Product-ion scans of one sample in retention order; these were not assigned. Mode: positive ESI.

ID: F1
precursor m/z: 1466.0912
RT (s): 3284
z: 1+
m/z=734.6167 I=100
m/z=719.6531 I=85
m/z=732.7234 I=81
m/z=918.7540 I=59
m/z=748.6323 I=55
m/z=718.6061 I=54
m/z=747.6346 I=54
m/z=917.6696 I=51
m/z=746.6219 I=46
m/z=735.6407 I=45
END

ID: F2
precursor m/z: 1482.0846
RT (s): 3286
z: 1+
m/z=766.6676 I=100
m/z=716.6722 I=74
m/z=747.6830 I=40
m/z=735.7420 I=38
m/z=748.7345 I=31
m/z=734.7213 I=20
m/z=746.8355 I=19
m/z=780.7544 I=14
m/z=736.7830 I=14
m/z=1423.3230 I=10
END

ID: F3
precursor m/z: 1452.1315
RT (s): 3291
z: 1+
m/z=718.6764 I=100
m/z=734.6882 I=61
m/z=748.6703 I=15
m/z=732.7047 I=11
m/z=917.6860 I=9
m/z=735.6466 I=6
m/z=717.8216 I=6
m/z=719.6562 I=5
m/z=1393.1652 I=5
END

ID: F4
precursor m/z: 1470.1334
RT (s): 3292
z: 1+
m/z=735.6129 I=100
m/z=734.6766 I=56
m/z=736.5587 I=55
m/z=749.6277 I=15
m/z=748.6434 I=9
m/z=750.6133 I=8
m/z=918.6655 I=6
m/z=1411.0732 I=6
m/z=919.6530 I=5
END

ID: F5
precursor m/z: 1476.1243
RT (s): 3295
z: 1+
m/z=742.6938 I=100
m/z=734.6880 I=92
m/z=748.6958 I=14
m/z=756.7120 I=14
m/z=917.7365 I=8
m/z=1417.1561 I=5
m/z=925.7870 I=5
END

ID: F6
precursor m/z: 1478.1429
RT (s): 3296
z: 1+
m/z=744.6954 I=100
m/z=734.7020 I=68
m/z=743.7781 I=39
m/z=735.7057 I=33
m/z=742.7399 I=20
m/z=736.7090 I=17
m/z=748.6892 I=13
m/z=758.7243 I=12
m/z=718.7070 I=11
m/z=917.7020 I=10
END

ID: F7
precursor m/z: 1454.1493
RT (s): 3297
m/z=719.6817 I=100
m/z=718.7556 I=84
m/z=734.7371 I=59
m/z=735.6612 I=59
m/z=720.6547 I=19
m/z=749.6718 I=13
m/z=736.6268 I=13
m/z=733.7622 I=11
m/z=748.6635 I=10
m/z=918.7146 I=10
END

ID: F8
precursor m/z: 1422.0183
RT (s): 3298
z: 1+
m/z=748.5864 I=100
m/z=364.2629 I=26
m/z=385.2955 I=15
m/z=674.6202 I=14
m/z=896.9677 I=10
m/z=970.7878 I=10
m/z=718.6484 I=8
m/z=607.6377 I=5
END

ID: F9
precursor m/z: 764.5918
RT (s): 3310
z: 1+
m/z=184.0733 I=100
m/z=185.0769 I=45
m/z=186.0777 I=44
m/z=187.0811 I=10
m/z=124.9998 I=4
END

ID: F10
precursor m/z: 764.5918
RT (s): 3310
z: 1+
m/z=183.9966 I=100
m/z=185.0122 I=50
m/z=186.0100 I=47
m/z=187.0029 I=12
m/z=705.5536 I=10
END

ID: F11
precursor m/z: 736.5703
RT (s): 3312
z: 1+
m/z=184.0732 I=100
m/z=185.0769 I=25
m/z=186.0777 I=12
END

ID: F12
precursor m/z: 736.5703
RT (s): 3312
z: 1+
m/z=184.0458 I=100
m/z=185.0419 I=28
m/z=186.0395 I=12
m/z=378.3916 I=4
END

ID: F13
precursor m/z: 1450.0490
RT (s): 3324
m/z=725.6838 I=100
m/z=724.5916 I=65
m/z=726.6695 I=55
m/z=364.3119 I=32
m/z=365.3708 I=21
m/z=947.9281 I=17
m/z=948.9126 I=17
m/z=584.6967 I=11
m/z=361.3049 I=10
m/z=362.3332 I=10
END

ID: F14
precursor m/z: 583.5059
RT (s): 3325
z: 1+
m/z=279.2336 I=100
m/z=565.5321 I=27
m/z=269.1956 I=19
m/z=285.1699 I=16
m/z=491.5238 I=12
m/z=203.0773 I=10
m/z=509.5178 I=9
m/z=277.2913 I=8
m/z=287.2761 I=7
m/z=267.1734 I=6
END

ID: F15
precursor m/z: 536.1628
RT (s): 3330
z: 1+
m/z=281.0515 I=100
m/z=299.0619 I=62
m/z=149.0450 I=46
m/z=415.0374 I=41
m/z=344.9768 I=18
m/z=147.0659 I=17
m/z=341.0182 I=16
m/z=326.9662 I=15
m/z=221.0847 I=14
m/z=223.0641 I=10
END

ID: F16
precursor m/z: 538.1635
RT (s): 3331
m/z=417.0347 I=100
m/z=283.0484 I=88
m/z=281.0512 I=72
m/z=301.0592 I=54
m/z=149.0449 I=51
m/z=299.0612 I=42
m/z=282.0517 I=34
m/z=505.1061 I=23
m/z=300.0622 I=20
m/z=343.0150 I=20
END

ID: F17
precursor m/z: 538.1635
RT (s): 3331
m/z=521.1785 I=100
m/z=505.1754 I=45
m/z=520.2346 I=21
m/z=283.0769 I=13
m/z=281.0875 I=11
m/z=504.1722 I=8
m/z=282.0866 I=7
END

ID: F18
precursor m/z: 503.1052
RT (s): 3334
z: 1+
m/z=149.0449 I=100
m/z=281.0513 I=97
m/z=299.0617 I=61
m/z=344.9764 I=41
m/z=415.0370 I=40
m/z=147.0658 I=39
m/z=326.9659 I=34
m/z=221.0845 I=27
m/z=341.0178 I=24
m/z=359.0288 I=13
END

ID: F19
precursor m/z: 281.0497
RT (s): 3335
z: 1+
m/z=263.3217 I=100
m/z=266.9477 I=34
m/z=245.2765 I=28
m/z=265.0628 I=20
m/z=264.2933 I=18
m/z=246.2281 I=14
m/z=203.1575 I=10
m/z=171.1636 I=10
m/z=221.1760 I=8
m/z=135.0891 I=8
END

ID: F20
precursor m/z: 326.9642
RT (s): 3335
m/z=326.9657 I=100
m/z=311.9415 I=1
END

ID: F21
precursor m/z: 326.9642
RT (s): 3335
m/z=251.0569 I=100
m/z=267.0509 I=52
m/z=309.2542 I=24
m/z=177.0829 I=11
m/z=175.1017 I=10
m/z=308.2499 I=9
m/z=133.0421 I=9
m/z=266.0169 I=8
m/z=310.2995 I=7
m/z=270.2484 I=7
END

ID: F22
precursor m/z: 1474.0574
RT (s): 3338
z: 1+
m/z=751.6940 I=100
m/z=725.6306 I=94
m/z=724.7099 I=80
m/z=364.3374 I=76
m/z=750.7896 I=66
m/z=973.9813 I=33
m/z=783.0344 I=31
m/z=948.1136 I=22
m/z=745.9323 I=17
m/z=784.7064 I=16
END

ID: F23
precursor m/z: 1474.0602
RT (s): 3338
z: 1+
m/z=724.4992 I=100
m/z=750.5624 I=93
m/z=364.3736 I=36
m/z=972.7999 I=22
m/z=749.7640 I=16
m/z=387.3015 I=14
m/z=390.3587 I=12
m/z=706.7593 I=11
m/z=361.3257 I=9
m/z=732.6608 I=8
END

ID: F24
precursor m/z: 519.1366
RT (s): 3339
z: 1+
m/z=281.0511 I=100
m/z=299.0616 I=65
m/z=149.0450 I=64
m/z=344.9766 I=26
m/z=147.0658 I=24
m/z=326.9657 I=21
m/z=221.0841 I=12
m/z=341.0185 I=10
m/z=167.0557 I=9
m/z=415.0364 I=8
END

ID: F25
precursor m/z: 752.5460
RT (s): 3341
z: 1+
m/z=365.3146 I=100
m/z=364.3348 I=79
m/z=734.6757 I=51
m/z=366.3208 I=51
m/z=388.3543 I=49
m/z=391.3322 I=48
m/z=389.3474 I=38
m/z=390.3260 I=30
m/z=392.3346 I=29
m/z=387.3428 I=27
END

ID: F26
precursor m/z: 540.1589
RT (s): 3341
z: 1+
m/z=283.0487 I=100
m/z=149.0450 I=66
m/z=301.0595 I=63
m/z=151.0417 I=43
m/z=285.0460 I=36
m/z=284.0492 I=32
m/z=303.0565 I=29
m/z=281.0513 I=27
m/z=282.0521 I=27
m/z=346.9744 I=22
END

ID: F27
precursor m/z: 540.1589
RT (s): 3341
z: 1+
m/z=523.2158 I=100
m/z=507.2054 I=38
m/z=283.0885 I=12
m/z=522.4035 I=8
m/z=285.0795 I=7
m/z=506.5348 I=5
m/z=284.1012 I=5
END

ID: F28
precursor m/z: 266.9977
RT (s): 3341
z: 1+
m/z=224.9794 I=100
END

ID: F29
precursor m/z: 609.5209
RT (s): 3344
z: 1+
m/z=279.2283 I=100
m/z=591.5237 I=32
m/z=305.3462 I=24
m/z=311.2571 I=10
m/z=285.1508 I=8
m/z=517.5084 I=7
m/z=287.2176 I=7
m/z=269.1591 I=6
m/z=277.1940 I=6
m/z=535.6174 I=6
END

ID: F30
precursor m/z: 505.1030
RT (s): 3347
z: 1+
m/z=149.0449 I=100
m/z=281.0513 I=48
m/z=283.0484 I=48
m/z=147.0656 I=38
m/z=301.0593 I=37
m/z=346.9740 I=34
m/z=151.0417 I=32
m/z=299.0612 I=29
m/z=328.9635 I=27
m/z=221.0844 I=22
END

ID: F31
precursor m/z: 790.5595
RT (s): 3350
m/z=605.6285 I=100
m/z=184.0000 I=55
m/z=731.5956 I=35
m/z=185.0020 I=24
m/z=185.9925 I=18
m/z=649.5643 I=4
END

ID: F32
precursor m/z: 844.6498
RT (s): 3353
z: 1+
m/z=786.7640 I=100
m/z=785.6963 I=49
m/z=659.7175 I=23
m/z=184.1348 I=9
m/z=784.6451 I=9
END

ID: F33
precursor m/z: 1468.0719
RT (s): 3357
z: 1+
m/z=734.6333 I=100
m/z=750.7218 I=88
m/z=577.5800 I=53
m/z=761.6386 I=50
m/z=707.6918 I=34
m/z=706.6194 I=33
m/z=735.6255 I=31
m/z=762.7471 I=29
m/z=718.6486 I=28
m/z=760.6855 I=21
END

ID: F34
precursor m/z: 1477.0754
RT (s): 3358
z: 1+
m/z=761.6426 I=100
m/z=716.6104 I=91
m/z=787.6740 I=85
m/z=760.6511 I=83
m/z=717.6924 I=80
m/z=786.6074 I=79
m/z=733.7107 I=77
m/z=690.5763 I=70
m/z=744.5424 I=68
m/z=745.7232 I=65
END

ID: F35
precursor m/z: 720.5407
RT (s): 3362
m/z=184.0733 I=100
m/z=579.5257 I=44
m/z=185.0770 I=14
m/z=578.5221 I=6
m/z=577.5184 I=4
m/z=186.0777 I=4
END

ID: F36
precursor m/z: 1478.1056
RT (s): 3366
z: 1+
m/z=718.6539 I=100
m/z=719.7441 I=83
m/z=760.6588 I=72
m/z=761.6675 I=69
m/z=692.6719 I=39
m/z=787.7472 I=32
m/z=693.7811 I=27
m/z=733.7383 I=24
m/z=786.7903 I=23
m/z=745.7446 I=16
END

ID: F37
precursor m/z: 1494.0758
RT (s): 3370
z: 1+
m/z=760.6978 I=100
m/z=734.6926 I=96
m/z=733.7480 I=38
m/z=761.6926 I=26
m/z=732.7285 I=25
m/z=774.8166 I=16
m/z=748.7943 I=15
m/z=762.6779 I=14
m/z=943.7783 I=12
m/z=1435.1785 I=11
END

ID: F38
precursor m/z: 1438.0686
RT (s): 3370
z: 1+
m/z=578.5226 I=100
m/z=577.5186 I=62
m/z=579.5259 I=48
m/z=184.0735 I=23
m/z=515.9029 I=4
m/z=592.9444 I=4
m/z=265.2481 I=4
END

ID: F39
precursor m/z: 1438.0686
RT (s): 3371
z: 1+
m/z=578.6134 I=100
m/z=577.6298 I=76
m/z=719.6379 I=71
m/z=718.6368 I=47
m/z=579.6006 I=45
m/z=720.6011 I=34
END

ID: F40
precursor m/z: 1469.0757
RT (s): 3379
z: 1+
m/z=611.6728 I=100
m/z=752.7374 I=90
m/z=718.7152 I=70
m/z=577.5207 I=64
m/z=578.5575 I=59
m/z=752.1288 I=56
m/z=734.5878 I=53
m/z=726.6129 I=43
m/z=992.8400 I=36
m/z=719.6432 I=33
END

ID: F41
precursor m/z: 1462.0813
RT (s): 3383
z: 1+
m/z=603.5936 I=100
m/z=744.6854 I=79
m/z=577.6315 I=70
m/z=718.6210 I=47
m/z=743.5952 I=6
END

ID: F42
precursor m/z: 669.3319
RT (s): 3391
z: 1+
m/z=295.2273 I=100
m/z=652.2183 I=79
m/z=339.9908 I=33
m/z=277.2647 I=13
END

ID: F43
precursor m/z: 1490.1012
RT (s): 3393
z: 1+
m/z=604.6527 I=100
m/z=603.6488 I=71
m/z=745.6908 I=69
m/z=744.6041 I=49
m/z=746.6302 I=44
m/z=605.6508 I=44
m/z=760.7102 I=8
m/z=730.7589 I=7
m/z=758.7048 I=5
m/z=770.8234 I=5
END

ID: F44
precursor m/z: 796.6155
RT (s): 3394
m/z=184.0656 I=100
m/z=737.6461 I=41
m/z=185.0247 I=12
m/z=613.6549 I=8
m/z=655.6839 I=7
m/z=654.6888 I=6
END

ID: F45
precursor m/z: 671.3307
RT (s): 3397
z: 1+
m/z=654.3431 I=100
m/z=295.2779 I=75
m/z=296.2563 I=30
m/z=297.2643 I=29
m/z=653.6291 I=29
m/z=341.9973 I=22
m/z=339.9843 I=13
m/z=277.2828 I=7
m/z=341.0532 I=7
m/z=652.7982 I=6
END

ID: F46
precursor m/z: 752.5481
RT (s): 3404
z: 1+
m/z=393.3467 I=100
m/z=392.3600 I=70
m/z=390.3187 I=69
m/z=611.6397 I=64
m/z=365.3152 I=62
m/z=734.6370 I=58
m/z=394.3434 I=55
m/z=364.3106 I=50
m/z=366.3204 I=31
m/z=360.3230 I=30
END

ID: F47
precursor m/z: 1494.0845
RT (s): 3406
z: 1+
m/z=748.6320 I=100
m/z=628.6689 I=71
m/z=627.5949 I=61
m/z=761.7345 I=45
m/z=769.7045 I=40
m/z=768.6307 I=39
m/z=727.6354 I=39
m/z=735.6689 I=35
m/z=762.7978 I=33
m/z=770.7102 I=31
END

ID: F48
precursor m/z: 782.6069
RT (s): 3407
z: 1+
m/z=723.5814 I=100
m/z=184.0543 I=84
m/z=599.6398 I=17
m/z=641.7015 I=10
m/z=627.6621 I=5
END

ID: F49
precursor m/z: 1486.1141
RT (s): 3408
m/z=768.6535 I=100
m/z=718.5991 I=74
m/z=627.6108 I=39
m/z=577.5715 I=22
m/z=732.7803 I=9
m/z=782.6588 I=8
m/z=1427.2432 I=6
m/z=951.8893 I=5
END

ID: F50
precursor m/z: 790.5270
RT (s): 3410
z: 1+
m/z=649.5174 I=100
m/z=164.0085 I=39
m/z=184.0734 I=28
m/z=627.5350 I=25
m/z=120.9662 I=22
m/z=605.5512 I=14
m/z=747.4941 I=13
m/z=341.3051 I=12
m/z=185.0770 I=7
m/z=186.0778 I=6
END

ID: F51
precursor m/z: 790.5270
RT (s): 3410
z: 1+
m/z=747.5832 I=100
m/z=649.6334 I=98
m/z=605.6658 I=50
m/z=184.0276 I=9
m/z=667.6366 I=7
END

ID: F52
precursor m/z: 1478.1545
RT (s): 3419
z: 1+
m/z=760.6593 I=100
m/z=718.6255 I=96
m/z=774.6700 I=16
m/z=732.6597 I=14
m/z=943.6447 I=10
m/z=759.9767 I=7
m/z=1419.2332 I=6
m/z=901.7041 I=5
END

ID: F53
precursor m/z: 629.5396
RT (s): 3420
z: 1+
m/z=342.3132 I=100
m/z=341.3102 I=64
m/z=343.2996 I=42
m/z=270.2076 I=6
m/z=269.1843 I=4
END

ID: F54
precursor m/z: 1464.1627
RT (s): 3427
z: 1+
m/z=720.7258 I=100
m/z=744.7152 I=71
m/z=719.8317 I=17
m/z=745.7039 I=16
m/z=758.7469 I=14
m/z=734.7403 I=11
m/z=718.7634 I=9
m/z=927.7601 I=9
m/z=746.7073 I=9
m/z=1405.1958 I=6
END

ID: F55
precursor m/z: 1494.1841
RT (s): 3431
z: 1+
m/z=720.6750 I=100
m/z=721.6478 I=87
m/z=775.6582 I=71
m/z=774.6782 I=68
m/z=789.6819 I=15
m/z=788.6711 I=14
m/z=734.6732 I=13
m/z=958.7168 I=12
m/z=735.6544 I=11
m/z=957.7006 I=10
END

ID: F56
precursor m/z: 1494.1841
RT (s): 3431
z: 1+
m/z=720.7382 I=100
m/z=774.7335 I=79
m/z=788.7424 I=17
m/z=719.9928 I=14
m/z=734.7515 I=14
m/z=957.7600 I=11
m/z=775.7168 I=8
m/z=1435.1527 I=7
m/z=718.7413 I=5
m/z=776.7451 I=5
END

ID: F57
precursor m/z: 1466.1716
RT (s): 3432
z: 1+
m/z=721.7400 I=100
m/z=720.7304 I=75
m/z=745.7352 I=64
m/z=746.7309 I=52
m/z=722.7225 I=50
m/z=744.7271 I=35
m/z=759.7670 I=13
m/z=735.7499 I=12
m/z=760.7437 I=11
m/z=1407.2415 I=10
END

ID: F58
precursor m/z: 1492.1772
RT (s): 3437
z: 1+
m/z=746.7324 I=100
m/z=747.7136 I=69
m/z=745.7312 I=50
m/z=748.7036 I=35
m/z=744.7098 I=31
m/z=774.7209 I=29
m/z=718.6852 I=24
m/z=760.7583 I=16
m/z=759.7629 I=9
m/z=1433.1963 I=8
END

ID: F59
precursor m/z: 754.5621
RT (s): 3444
m/z=390.3085 I=100
m/z=391.3113 I=74
m/z=164.0083 I=54
m/z=389.3047 I=51
m/z=613.5147 I=47
m/z=591.5345 I=31
m/z=711.4952 I=23
m/z=365.2647 I=18
m/z=120.9661 I=16
m/z=364.2622 I=14
END

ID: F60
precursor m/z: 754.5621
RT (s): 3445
m/z=365.3193 I=100
m/z=364.3250 I=75
m/z=390.3503 I=49
m/z=366.3073 I=48
m/z=736.6858 I=40
m/z=391.3466 I=37
m/z=711.5631 I=33
m/z=613.6471 I=27
m/z=389.3277 I=21
m/z=695.6036 I=21
END

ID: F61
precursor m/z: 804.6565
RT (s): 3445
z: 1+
m/z=184.0733 I=100
m/z=649.5176 I=57
m/z=605.5511 I=48
m/z=185.0770 I=27
m/z=186.0779 I=24
m/z=627.5351 I=15
m/z=120.9662 I=9
m/z=747.4950 I=8
m/z=146.9822 I=6
m/z=341.3058 I=5
END

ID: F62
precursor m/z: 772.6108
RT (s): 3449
m/z=183.9929 I=100
m/z=184.9975 I=20
m/z=712.6222 I=11
m/z=186.0273 I=7
m/z=713.6073 I=6
m/z=505.4880 I=5
m/z=729.5812 I=4
END

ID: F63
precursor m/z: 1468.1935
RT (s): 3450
m/z=747.7328 I=100
m/z=721.7101 I=90
m/z=720.7395 I=59
m/z=746.7749 I=56
m/z=748.7183 I=56
m/z=722.6870 I=50
m/z=735.7339 I=15
m/z=761.7267 I=14
m/z=1409.2347 I=10
m/z=762.7303 I=10
END

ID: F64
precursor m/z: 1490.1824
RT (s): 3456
m/z=746.7156 I=100
m/z=744.6899 I=63
m/z=760.7006 I=12
m/z=758.6908 I=12
m/z=927.7451 I=8
m/z=745.8221 I=6
m/z=929.7692 I=5
m/z=720.6932 I=4
m/z=1431.1863 I=4
END

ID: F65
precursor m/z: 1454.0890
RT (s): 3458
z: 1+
m/z=184.0733 I=100
m/z=389.3042 I=42
m/z=339.2897 I=29
m/z=364.2600 I=14
m/z=185.0768 I=6
m/z=279.2671 I=5
m/z=266.2820 I=4
m/z=125.0000 I=4
END

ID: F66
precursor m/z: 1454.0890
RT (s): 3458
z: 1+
m/z=752.6359 I=100
m/z=702.5587 I=31
m/z=364.2591 I=28
m/z=389.3123 I=17
m/z=924.7671 I=15
m/z=974.7954 I=15
m/z=752.0201 I=12
m/z=611.6066 I=10
m/z=561.5934 I=6
m/z=734.6047 I=4
END

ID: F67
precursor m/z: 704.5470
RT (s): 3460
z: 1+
m/z=365.3121 I=100
m/z=364.3086 I=68
m/z=366.2929 I=51
m/z=686.6666 I=31
m/z=340.3434 I=28
m/z=339.3605 I=18
m/z=341.3463 I=17
m/z=391.3368 I=9
m/z=685.6845 I=9
m/z=392.3219 I=6
END

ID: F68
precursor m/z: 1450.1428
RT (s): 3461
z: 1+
m/z=747.7042 I=100
m/z=748.6938 I=72
m/z=746.6970 I=55
m/z=718.7308 I=4
END

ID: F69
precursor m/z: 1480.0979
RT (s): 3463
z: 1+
m/z=746.6817 I=100
m/z=734.7512 I=53
m/z=747.7651 I=34
m/z=720.6925 I=32
m/z=760.5835 I=28
m/z=748.6954 I=27
m/z=777.8004 I=16
m/z=732.7676 I=14
m/z=733.7740 I=11
m/z=776.6581 I=11
END

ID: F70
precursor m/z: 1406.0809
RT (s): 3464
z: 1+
m/z=703.6580 I=100
m/z=702.6703 I=64
m/z=704.6310 I=55
m/z=364.2837 I=39
m/z=926.8898 I=35
m/z=925.9095 I=27
m/z=365.2924 I=26
m/z=339.3303 I=17
m/z=562.6238 I=15
m/z=340.4036 I=12
END

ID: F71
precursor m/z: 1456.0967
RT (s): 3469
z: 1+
m/z=754.6648 I=100
m/z=753.7169 I=58
m/z=613.6495 I=54
m/z=752.6680 I=35
m/z=703.6497 I=19
m/z=702.6684 I=18
m/z=364.2856 I=18
m/z=976.9279 I=14
m/z=390.3652 I=8
m/z=365.3553 I=8
END

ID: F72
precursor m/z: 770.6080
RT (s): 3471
m/z=629.6496 I=100
m/z=184.0442 I=33
m/z=710.6349 I=24
m/z=711.6245 I=8
END

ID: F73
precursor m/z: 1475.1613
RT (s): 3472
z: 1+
m/z=772.6337 I=100
m/z=631.7456 I=45
m/z=770.6263 I=43
m/z=771.6337 I=31
m/z=956.0942 I=28
m/z=629.8118 I=26
m/z=704.6165 I=23
m/z=630.7750 I=23
m/z=632.7280 I=17
m/z=1457.4181 I=17
END

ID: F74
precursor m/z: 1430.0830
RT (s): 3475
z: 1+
m/z=728.6119 I=100
m/z=702.6306 I=58
m/z=950.8357 I=43
m/z=390.3288 I=36
m/z=364.3056 I=18
m/z=339.3301 I=18
m/z=587.6636 I=12
m/z=561.6048 I=8
m/z=710.6841 I=5
END

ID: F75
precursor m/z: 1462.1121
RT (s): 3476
m/z=744.7565 I=100
m/z=718.6837 I=79
m/z=746.7081 I=31
m/z=716.6589 I=22
m/z=758.6333 I=17
m/z=772.7385 I=15
m/z=732.7631 I=13
m/z=899.7928 I=9
m/z=617.8608 I=7
m/z=1403.3270 I=6
END

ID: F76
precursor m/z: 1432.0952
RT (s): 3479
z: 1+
m/z=729.6336 I=100
m/z=728.6022 I=74
m/z=703.6339 I=62
m/z=730.6354 I=53
m/z=390.2796 I=48
m/z=952.8723 I=47
m/z=704.6213 I=44
m/z=702.6180 I=36
m/z=951.9186 I=36
m/z=563.5967 I=28
END

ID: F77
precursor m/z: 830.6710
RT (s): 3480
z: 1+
m/z=771.5858 I=100
m/z=631.6102 I=73
m/z=645.6338 I=71
m/z=183.9541 I=41
m/z=812.7637 I=20
m/z=772.7426 I=17
m/z=689.6731 I=16
m/z=770.7115 I=8
m/z=787.6721 I=7
m/z=647.5460 I=5
END

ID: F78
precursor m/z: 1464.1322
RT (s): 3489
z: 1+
m/z=746.7720 I=100
m/z=718.7550 I=71
m/z=720.5739 I=43
m/z=744.7779 I=26
m/z=732.7776 I=24
m/z=760.7335 I=20
m/z=929.5978 I=7
m/z=901.8782 I=6
m/z=1405.3762 I=6
m/z=734.8511 I=5
END

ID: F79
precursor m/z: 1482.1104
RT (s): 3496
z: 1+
m/z=720.6737 I=100
m/z=762.6756 I=84
m/z=734.6763 I=23
m/z=753.6305 I=20
m/z=747.7447 I=16
m/z=735.6743 I=16
m/z=945.8196 I=15
m/z=776.7751 I=14
m/z=719.7825 I=13
m/z=730.6702 I=9
END

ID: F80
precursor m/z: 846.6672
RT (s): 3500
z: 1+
m/z=788.6599 I=100
m/z=787.6177 I=83
m/z=183.9760 I=52
m/z=661.6700 I=32
m/z=705.7352 I=27
m/z=786.6657 I=15
m/z=828.6484 I=5
m/z=660.9353 I=5
END

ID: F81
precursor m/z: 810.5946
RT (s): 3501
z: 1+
m/z=146.9819 I=100
m/z=627.5325 I=75
m/z=184.0734 I=51
m/z=605.5512 I=48
m/z=751.5251 I=24
m/z=628.5360 I=17
m/z=606.5540 I=11
m/z=810.5988 I=10
m/z=752.5291 I=6
m/z=467.2538 I=5
END

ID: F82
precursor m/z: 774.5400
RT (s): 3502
m/z=731.6121 I=100
m/z=184.0250 I=70
m/z=633.6653 I=17
m/z=185.0160 I=14
m/z=414.3325 I=8
m/z=651.7634 I=8
m/z=481.3430 I=4
END

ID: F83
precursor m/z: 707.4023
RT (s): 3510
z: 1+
m/z=351.3342 I=100
m/z=690.3975 I=44
m/z=321.9987 I=36
m/z=333.3156 I=26
m/z=184.0677 I=24
m/z=609.5872 I=16
m/z=689.5936 I=11
m/z=587.6113 I=9
m/z=566.5718 I=7
m/z=439.3519 I=5
END

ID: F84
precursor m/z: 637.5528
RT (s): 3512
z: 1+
m/z=307.3159 I=100
m/z=619.6337 I=23
m/z=305.2668 I=6
m/z=311.2640 I=6
m/z=289.2650 I=5
END

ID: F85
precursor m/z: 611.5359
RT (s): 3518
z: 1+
m/z=356.0710 I=100
m/z=355.0709 I=75
m/z=221.0849 I=58
m/z=285.0103 I=47
m/z=149.0452 I=38
m/z=281.0519 I=33
m/z=286.0105 I=32
m/z=222.0856 I=28
m/z=266.9997 I=28
m/z=357.0683 I=27
END

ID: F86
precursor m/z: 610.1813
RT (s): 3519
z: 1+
m/z=355.0701 I=100
m/z=221.0846 I=32
m/z=281.0515 I=21
m/z=285.0100 I=20
m/z=400.9848 I=16
m/z=149.0450 I=13
m/z=299.0619 I=12
m/z=266.9994 I=12
m/z=415.0374 I=10
m/z=239.0954 I=9
END

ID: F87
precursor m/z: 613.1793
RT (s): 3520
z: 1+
m/z=357.0679 I=100
m/z=358.0683 I=96
m/z=356.0706 I=86
m/z=221.0846 I=43
m/z=355.0701 I=42
m/z=149.0450 I=33
m/z=222.0851 I=31
m/z=223.0811 I=27
m/z=403.9825 I=26
m/z=287.0068 I=26
END

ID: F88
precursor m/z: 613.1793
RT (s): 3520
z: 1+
m/z=357.0701 I=100
m/z=358.0542 I=99
m/z=356.0941 I=83
m/z=355.0991 I=39
m/z=580.1425 I=11
m/z=373.1208 I=6
m/z=374.1987 I=6
m/z=596.1508 I=5
m/z=269.1284 I=5
m/z=221.0468 I=5
END

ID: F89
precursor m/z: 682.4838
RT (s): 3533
m/z=665.7116 I=100
m/z=664.8652 I=48
m/z=311.3779 I=20
m/z=283.3532 I=13
m/z=584.6368 I=11
m/z=426.5057 I=10
m/z=533.5865 I=8
m/z=641.6222 I=7
m/z=537.6528 I=6
m/z=383.3892 I=6
END

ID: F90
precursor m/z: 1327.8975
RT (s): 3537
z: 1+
m/z=664.5709 I=100
m/z=663.5847 I=59
m/z=665.5621 I=46
m/z=608.5244 I=30
m/z=552.4313 I=24
m/z=496.3618 I=24
m/z=495.3550 I=23
m/z=607.4825 I=19
m/z=551.4177 I=18
m/z=609.5035 I=12
END

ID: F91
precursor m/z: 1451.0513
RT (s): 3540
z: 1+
m/z=606.6124 I=100
m/z=605.6277 I=67
m/z=747.6390 I=66
m/z=704.6885 I=51
m/z=607.7589 I=46
m/z=748.6270 I=43
m/z=746.7158 I=31
m/z=564.6680 I=26
m/z=563.5732 I=24
m/z=787.5243 I=21
END

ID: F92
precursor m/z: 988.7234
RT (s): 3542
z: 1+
m/z=970.8895 I=100
m/z=646.6415 I=29
m/z=826.9734 I=25
m/z=664.8955 I=22
m/z=809.0978 I=21
m/z=604.8167 I=14
m/z=908.8239 I=13
m/z=825.8564 I=11
m/z=784.7574 I=10
m/z=561.7204 I=9
END

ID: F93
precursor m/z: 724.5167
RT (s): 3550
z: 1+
m/z=364.2978 I=100
m/z=681.5367 I=43
m/z=361.3078 I=28
m/z=600.6561 I=20
m/z=599.6310 I=15
m/z=706.6367 I=13
m/z=577.6511 I=8
m/z=578.6665 I=6
m/z=583.6764 I=5
m/z=386.2692 I=4
END

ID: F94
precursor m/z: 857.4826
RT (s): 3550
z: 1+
m/z=195.0360 I=100
m/z=184.0733 I=87
m/z=116.9679 I=65
m/z=185.0769 I=8
m/z=124.9997 I=6
END

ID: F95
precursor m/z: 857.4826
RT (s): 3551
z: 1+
m/z=194.9977 I=100
m/z=798.6890 I=14
m/z=797.7563 I=11
m/z=770.4438 I=9
m/z=839.8613 I=7
m/z=658.7565 I=7
m/z=184.0130 I=7
END

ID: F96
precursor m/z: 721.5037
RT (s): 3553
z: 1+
m/z=184.0529 I=100
m/z=580.5775 I=17
m/z=185.0140 I=10
m/z=703.7089 I=5
END

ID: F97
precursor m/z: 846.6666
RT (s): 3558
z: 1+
m/z=661.7335 I=100
m/z=705.6879 I=93
m/z=787.6766 I=15
m/z=788.7371 I=8
m/z=184.0220 I=8
m/z=660.8870 I=5
END

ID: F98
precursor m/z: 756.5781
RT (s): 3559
m/z=364.2928 I=100
m/z=697.5177 I=74
m/z=365.2957 I=67
m/z=363.2896 I=51
m/z=184.0733 I=48
m/z=146.9819 I=43
m/z=573.4785 I=23
m/z=551.5493 I=21
m/z=393.2957 I=18
m/z=164.0083 I=12
END

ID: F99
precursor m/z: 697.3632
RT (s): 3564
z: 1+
m/z=323.3371 I=100
m/z=680.3293 I=61
m/z=340.0424 I=29
m/z=305.3550 I=22
m/z=679.1936 I=6
END

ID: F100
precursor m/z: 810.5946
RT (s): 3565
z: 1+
m/z=146.9820 I=100
m/z=184.0735 I=85
m/z=627.5329 I=65
m/z=605.5516 I=47
m/z=751.5251 I=17
m/z=628.5364 I=14
m/z=606.5544 I=10
m/z=467.2542 I=6
m/z=810.6013 I=5
m/z=752.5301 I=4
END

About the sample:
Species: Homo sapiens
MS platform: LTQ Orbitrap Velos
Preparation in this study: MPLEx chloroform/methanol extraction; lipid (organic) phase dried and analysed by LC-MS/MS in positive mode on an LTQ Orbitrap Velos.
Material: Calu-3 2B4 cells
Time: 0 hours
Method: lipidomics, positive mode
Treatment: icMERS-CoV infection
Project: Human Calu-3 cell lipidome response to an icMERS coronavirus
